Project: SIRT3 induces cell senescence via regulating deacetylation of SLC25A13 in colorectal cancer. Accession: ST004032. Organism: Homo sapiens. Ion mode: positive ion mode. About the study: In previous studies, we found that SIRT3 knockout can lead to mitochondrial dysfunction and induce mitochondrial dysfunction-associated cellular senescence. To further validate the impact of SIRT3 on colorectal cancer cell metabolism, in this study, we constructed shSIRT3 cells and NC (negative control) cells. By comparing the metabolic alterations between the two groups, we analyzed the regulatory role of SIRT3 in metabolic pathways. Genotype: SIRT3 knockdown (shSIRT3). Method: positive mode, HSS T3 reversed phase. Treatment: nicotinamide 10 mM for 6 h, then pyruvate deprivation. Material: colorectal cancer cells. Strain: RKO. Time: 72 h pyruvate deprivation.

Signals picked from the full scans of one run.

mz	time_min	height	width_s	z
286.2724	13.03	4.3e5	4	-
540.4441	13.03	3.6e5	8	-
312.3242	13.04	2.2e6	16	1
385.2901	13.04	1.8e6	7	1
424.3606	13.04	1.1e6	8	1
242.2465	13.04	1.1e6	5	-
380.3349	13.04	1.0e6	7	-
359.3136	13.04	4.7e5	5	-
88.1122	13.04	4.5e5	40	-
363.3079	13.04	3.6e5	5	-
496.4179	13.04	3.5e5	7	-
429.3160	13.06	2.6e6	11	1
130.1585	13.06	1.3e6	70	-
144.9814	13.07	2.8e6	46	-
164.1425	13.07	1.3e6	67	-
355.2813	13.07	1.1e6	5	-
352.3551	13.07	9.2e5	8	-
644.4906	13.07	5.0e5	5	-
297.2884	13.09	1.1e6	14	1
178.1581	13.09	6.0e5	44	-
228.2310	13.09	4.6e5	5	-
124.0819	13.10	4.9e5	25	-
415.3183	13.10	4.7e5	4	-
374.3006	13.12	2.2e6	14	1
577.3643	13.12	1.3e6	6	1
298.3087	13.12	8.7e5	7	-
281.0825	13.12	8.1e5	4	-
151.1303	13.12	6.1e5	61	-
128.1065	13.12	5.8e5	46	-
110.5214	13.12	4.6e5	12	-
335.2925	13.12	4.2e5	11	-
383.3285	13.13	1.7e6	7	1
340.3555	13.13	1.1e6	12	-
341.2642	13.13	8.7e5	13	-
84.0810	13.15	2.6e6	12	-
383.3487	13.15	4.7e5	6	-
308.1415	13.17	2.4e6	5	-
297.2384	13.17	3.6e5	7	-
386.3065	13.18	4.7e5	16	-
798.5335	13.20	2.2e6	8	1
